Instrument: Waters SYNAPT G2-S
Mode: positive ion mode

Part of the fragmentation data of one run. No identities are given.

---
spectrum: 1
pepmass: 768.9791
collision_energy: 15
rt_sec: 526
mz_array: [115.8555,144.0779,186.1934,249.9090,253.7496,321.1710,350.1413,351.0946,360.3218,378.3553,421.1922,435.8110,447.8409,475.7264,477.6782,564.8168,639.7748,661.3516,685.4391,714.5834,717.4517,722.4621,727.4268,746.9573,750.4507,760.4716,760.9622,768.9769]
intensity_array: [8.0,11.2,7.3,10.5,6.8,7.1,6.7,6.7,10.8,6.1,7.3,7.9,8.6,12.3,5.9,7.1,7.1,6.8,6.8,6.2,7.9,9.9,15.6,7.1,7.1,12.6,6.1,100.0]

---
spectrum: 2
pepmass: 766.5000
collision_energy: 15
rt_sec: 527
mz_array: [102.0693,131.0721,133.0868,228.2253,230.7491,247.2056,262.8429,266.1699,292.2378,303.2332,331.1066,383.7475,407.2056,449.8564,451.2282,477.8866,558.6527,594.8270,635.3895,637.4221,640.3497,653.4692,683.4162,695.4185,722.1686,744.9003,757.9800,766.5048]
intensity_array: [17.0,17.0,29.3,11.2,17.4,17.4,14.5,13.8,29.7,12.7,14.1,14.1,22.8,11.6,25.0,18.5,15.2,11.6,15.6,12.3,11.2,12.7,23.9,14.9,12.7,16.7,13.9,100.0]

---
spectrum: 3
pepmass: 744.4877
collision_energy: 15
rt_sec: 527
mz_array: [124.0805,135.0816,149.0929,166.0908,177.0939,177.1087,247.2043,289.2519,291.2305,292.2312,410.9280,417.7048,445.3953,451.2247,470.1572,483.0741,497.1902,556.3875,557.8315,596.3278,621.0239,631.8445,635.6956,677.5587,685.0543,736.4830,738.9578,744.4825]
intensity_array: [11.5,11.8,14.3,15.1,7.8,14.6,9.2,11.2,45.1,8.4,8.7,34.2,9.5,10.1,10.6,10.4,8.1,8.1,9.8,10.9,24.9,8.4,7.8,8.4,12.6,15.7,12.7,100.0]

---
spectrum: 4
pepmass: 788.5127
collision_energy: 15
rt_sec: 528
mz_array: [175.1104,189.1623,202.1141,207.0138,283.8591,309.1887,317.1890,435.7521,463.0889,467.5110,483.3217,493.0445,493.2777,502.8886,518.8167,551.1665,559.1841,614.5640,639.3490,665.2744,721.3968,725.6762,727.3898,751.3143,756.9354,757.4307,757.9363,788.5167]
intensity_array: [39.7,93.1,36.2,62.1,51.7,43.1,34.5,100.0,65.5,46.6,50.0,34.5,98.3,55.2,39.7,39.7,46.6,50.0,55.2,43.1,60.4,43.1,43.1,39.7,60.4,37.9,74.2,70.7]

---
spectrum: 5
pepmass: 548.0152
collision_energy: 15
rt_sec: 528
mz_array: [121.0647,122.1057,145.0646,148.0290,181.9362,187.1431,207.0860,270.2118,335.2458,364.7927,375.1927,382.3199,425.2182,429.9999,430.3511,430.9156,431.4967,449.2375,454.1141,454.7058,467.4940,477.1338,477.4595,484.2255,492.9717,514.9032]
intensity_array: [32.0,54.0,28.0,31.7,36.0,86.0,48.0,56.0,30.0,28.0,36.0,30.0,62.0,50.0,32.0,42.0,58.0,64.0,48.0,34.0,38.0,34.0,100.0,58.0,32.0,30.0]

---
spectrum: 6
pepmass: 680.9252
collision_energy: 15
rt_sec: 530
mz_array: [121.0665,188.2148,189.8529,234.1449,247.2047,251.7493,278.1158,306.9883,311.1680,311.6630,358.3752,369.9765,425.4167,431.1712,437.8527,486.9146,504.6692,541.7365,566.5842,586.5581,606.4823,639.3767,650.9117,651.9662,657.3737,671.9272,672.4117,680.9298]
intensity_array: [38.8,71.1,46.3,47.1,42.1,43.8,47.9,60.4,33.9,33.9,57.9,35.5,43.8,34.7,35.5,34.7,37.2,37.2,34.7,47.1,37.2,40.5,33.9,38.8,47.1,47.1,59.5,100.0]

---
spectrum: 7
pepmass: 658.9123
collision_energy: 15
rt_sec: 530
mz_array: [103.0535,133.0860,147.0787,149.0947,166.0887,213.0728,232.1275,247.1999,258.1345,274.8469,315.8381,407.2023,410.3467,424.3699,427.7142,447.9022,462.2381,477.8071,523.2722,543.9506,572.3020,587.3387,588.5485,589.6888,612.7145,613.3368,625.8412,657.2615]
intensity_array: [53.7,55.2,43.3,50.7,46.3,79.1,50.7,73.1,47.8,44.8,67.2,55.0,49.2,74.6,86.6,65.7,47.8,67.2,46.3,47.8,68.7,82.1,56.7,64.2,44.8,64.2,77.6,100.0]

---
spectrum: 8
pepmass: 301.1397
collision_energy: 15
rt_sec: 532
mz_array: [107.0731,159.0907,176.8601,182.0582,200.8652,211.0871,217.8916,255.1760,263.1977]
intensity_array: [93.9,57.6,48.5,51.5,63.6,100.0,78.8,90.9,66.7]

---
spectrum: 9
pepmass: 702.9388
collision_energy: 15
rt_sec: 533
mz_array: [131.0692,136.0833,145.1016,227.0199,227.1967,333.9004,339.9014,397.2092,449.1291,519.0502,531.6883,539.2925,540.9046,559.8060,580.6359,582.8258,599.7333,603.6038,624.7452,643.2790,663.7062,669.8521,702.9430]
intensity_array: [78.5,27.7,21.5,21.5,100.0,26.1,26.1,63.1,43.1,35.4,61.5,33.8,23.1,72.3,24.6,40.0,21.5,21.5,32.3,43.1,27.7,26.1,53.9]

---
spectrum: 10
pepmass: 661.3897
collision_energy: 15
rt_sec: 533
mz_array: [110.0354,121.1023,162.9037,167.0305,209.0242,278.9653,346.7957,452.2329,459.1237,465.7976,483.6768,495.2665,504.8941,528.0567,546.7925,552.6180,569.3827,661.3890]
intensity_array: [6.3,12.6,21.3,8.7,5.9,5.9,8.0,5.2,10.5,7.0,5.2,5.2,5.6,52.7,14.0,5.6,7.0,100.0]

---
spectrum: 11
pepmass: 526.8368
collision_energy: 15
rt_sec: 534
mz_array: [119.9995,131.0971,144.0774,166.8210,234.1396,243.8684,272.9590,281.7679,291.2294,299.2276,311.1501,330.3873,346.7937,355.2444,359.9873,364.8573,373.1912,375.8600,386.3907,388.4719,392.8445,393.1494,412.3340,422.2537,448.0229,450.4726,478.6651,482.1436]
intensity_array: [48.6,42.9,36.5,31.7,33.6,33.6,36.5,37.4,39.3,38.3,84.1,36.5,32.7,47.7,34.6,55.1,31.8,43.9,100.0,32.7,31.8,37.4,32.7,37.4,46.7,34.6,43.9,34.6]

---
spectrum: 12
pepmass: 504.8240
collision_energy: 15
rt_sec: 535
mz_array: [135.0299,151.0243,182.7910,188.7945,200.0997,217.0375,248.3100,291.2255,307.2423,315.0567,317.2527,327.7705,356.6965,408.2037,412.2790,416.9933,430.1314,436.4059,443.9889,451.2186,454.3640,463.2397,463.7770,480.5774,481.9871,484.6586,487.3989,501.3650]
intensity_array: [30.2,59.5,24.4,25.4,24.4,31.2,50.7,21.5,25.4,20.5,39.0,23.4,29.2,26.3,45.8,24.4,24.4,21.5,23.4,100.0,21.5,33.1,44.9,23.4,22.4,25.4,25.4,26.3]

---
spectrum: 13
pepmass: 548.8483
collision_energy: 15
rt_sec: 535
mz_array: [108.9959,118.9941,119.0150,119.0471,147.0458,175.1481,184.8912,198.7697,199.1089,208.0625,228.9486,230.2737,286.1927,293.7937,301.1371,301.1666,303.1467,318.7778,333.8770,349.4142,360.1398,381.9944,383.8336,395.7636,487.2834,496.2237,511.3309,537.9974]
intensity_array: [27.6,27.6,44.8,27.6,62.1,34.5,70.7,32.8,29.3,67.2,41.4,32.8,39.6,37.9,93.1,77.6,84.5,32.8,100.0,43.1,34.5,41.4,46.6,39.6,48.3,37.9,36.2,44.8]

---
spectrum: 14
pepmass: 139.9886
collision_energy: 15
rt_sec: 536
mz_array: [117.8391]
intensity_array: [100.0]

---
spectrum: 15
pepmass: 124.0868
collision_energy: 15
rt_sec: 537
mz_array: [124.0844]
intensity_array: [100.0]

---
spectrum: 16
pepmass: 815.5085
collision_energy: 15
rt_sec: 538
mz_array: [121.9861,189.1247,192.0605,203.0571,301.0768,334.1799,399.0710,407.8506,408.8377,482.4433,486.9275,516.7385,536.6821,556.0787,575.2492,598.2275,617.1984,664.6133,687.7368,694.3818,697.0797,705.9762,711.0555,736.9240,768.9634,798.9339,811.5483,815.5098]
intensity_array: [1.3,1.3,1.3,1.3,1.6,1.3,2.6,1.1,1.5,1.2,1.2,1.1,1.5,1.2,1.3,1.4,1.5,1.4,1.3,1.2,1.9,1.3,1.3,1.5,1.3,1.5,1.5,100.0]

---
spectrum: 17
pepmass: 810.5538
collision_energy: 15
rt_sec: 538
mz_array: [133.0845,177.1140,211.8796,247.2021,247.2097,262.2222,265.1620,287.2709,289.7953,291.2313,292.2354,320.2640,415.1256,435.7247,456.7057,496.5181,592.1166,617.1066,654.5750,658.5790,673.6237,709.7209,711.1801,730.4008,790.0240,793.5375,794.5278,810.5541]
intensity_array: [25.4,6.7,6.1,15.0,17.9,5.9,13.3,5.7,5.5,22.9,9.2,6.5,6.8,5.9,7.6,5.5,5.5,6.3,6.1,9.8,5.5,9.2,5.5,10.0,7.2,6.7,7.2,100.0]

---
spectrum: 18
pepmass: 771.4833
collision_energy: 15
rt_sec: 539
mz_array: [141.0500,287.1493,293.2394,303.1382,375.1993,390.7623,423.1510,424.4708,435.2140,438.1384,478.7556,507.2773,543.3828,549.9489,551.3044,604.6540,618.3186,621.4587,622.4419,633.8351,648.6615,660.3696,685.3647,699.7888,737.8922,759.5096,765.9899,771.4819]
intensity_array: [0.6,1.5,0.6,0.6,0.9,0.7,0.7,0.8,0.6,0.7,0.7,1.2,0.8,0.6,0.7,0.7,0.8,0.7,0.6,0.7,0.7,1.2,0.6,0.7,0.6,0.8,1.1,100.0]

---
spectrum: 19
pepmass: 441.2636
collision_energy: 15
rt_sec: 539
mz_array: [168.8993,186.9072,214.8623,394.7220,411.3492,416.1206]
intensity_array: [29.9,23.3,50.0,78.3,100.0,30.0]

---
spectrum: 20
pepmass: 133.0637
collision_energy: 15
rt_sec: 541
mz_array: [117.9607,133.0638]
intensity_array: [100.0,44.4]

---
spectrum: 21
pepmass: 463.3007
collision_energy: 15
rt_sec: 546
mz_array: [123.8937,132.8468,192.9594,194.2305,197.9799,209.2072,238.1896,245.9084,251.7562,258.8474,278.1940,289.2309,295.1663,303.9451,304.9915,307.1696,319.3888,333.7435,333.9001,341.9324,387.7268,391.2074,421.7507,426.3751,427.0518,441.5168,452.0467,463.3007]
intensity_array: [8.1,6.3,6.1,6.1,6.3,12.0,9.6,7.9,6.3,6.1,6.1,9.4,9.8,6.1,10.2,6.9,7.5,6.7,8.8,6.9,6.9,6.9,7.7,6.9,8.1,6.5,13.6,100.0]

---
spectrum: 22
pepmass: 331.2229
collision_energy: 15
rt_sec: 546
mz_array: [119.9555,159.0918,239.8052,242.2753,258.2746,259.7410,267.1884,275.7027,298.2985,308.9270,327.7763,331.2217]
intensity_array: [57.5,55.0,42.5,47.5,70.0,37.5,37.5,97.5,100.0,47.5,80.0,45.0]

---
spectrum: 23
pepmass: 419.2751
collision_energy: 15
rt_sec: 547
mz_array: [171.1196,270.1639,342.2782,361.4370,361.6500,362.9921,392.8847,411.7968,414.7423,419.2729]
intensity_array: [9.8,17.0,15.0,19.6,19.6,9.8,9.8,12.4,15.7,100.0]

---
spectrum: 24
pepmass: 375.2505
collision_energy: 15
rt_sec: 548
mz_array: [146.1152,180.9040,184.8864,223.1203,252.8397,314.1300,375.2470]
intensity_array: [46.1,42.3,51.9,28.9,38.5,100.0,30.5]

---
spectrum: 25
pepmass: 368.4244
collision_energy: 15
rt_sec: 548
mz_array: [121.0636,152.0661,165.0936,170.1141,184.8880,197.1102,212.1463,241.1880,272.0257,272.1931,281.2658,331.2258,351.0965,368.4255]
intensity_array: [31.8,41.2,33.7,39.3,43.0,41.2,30.0,30.0,43.0,37.4,28.1,33.7,35.6,100.0]

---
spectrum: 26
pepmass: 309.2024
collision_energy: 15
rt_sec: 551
mz_array: [149.0230,277.1822,285.7533]
intensity_array: [100.0,34.1,56.8]

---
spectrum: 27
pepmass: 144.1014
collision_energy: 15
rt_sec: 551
mz_array: [103.9566,121.9674,144.1039]
intensity_array: [57.7,84.6,100.0]

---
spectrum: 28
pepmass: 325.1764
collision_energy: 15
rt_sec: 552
mz_array: [130.0661,160.9245,174.8616,186.2219,194.8683,203.8556,211.1075,215.8895,217.8818,285.1813]
intensity_array: [46.5,34.9,55.5,44.2,67.4,34.9,32.6,58.2,100.0,55.8]

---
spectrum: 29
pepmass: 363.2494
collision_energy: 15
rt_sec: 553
mz_array: [160.9732,247.0750,272.7899,328.2835]
intensity_array: [100.0,48.7,43.6,59.0]

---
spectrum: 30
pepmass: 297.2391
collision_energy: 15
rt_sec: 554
mz_array: [100.9683,107.0226,118.0583,119.1344,122.8770,133.0329,143.8965,184.9565,186.0637,204.1081,214.8430,218.0061,218.2433,220.0356,220.1296,228.8072,232.8051,246.9323,247.8826,255.8532,263.1549,274.7982,281.0681,288.8415,291.2253,292.1950,295.6882,297.2358]
intensity_array: [43.1,50.0,38.9,48.6,47.2,59.7,43.1,47.2,41.7,43.1,40.3,48.6,40.3,41.7,45.8,40.3,77.8,55.6,100.0,45.8,40.3,40.3,50.0,52.8,43.1,54.2,40.3,63.6]
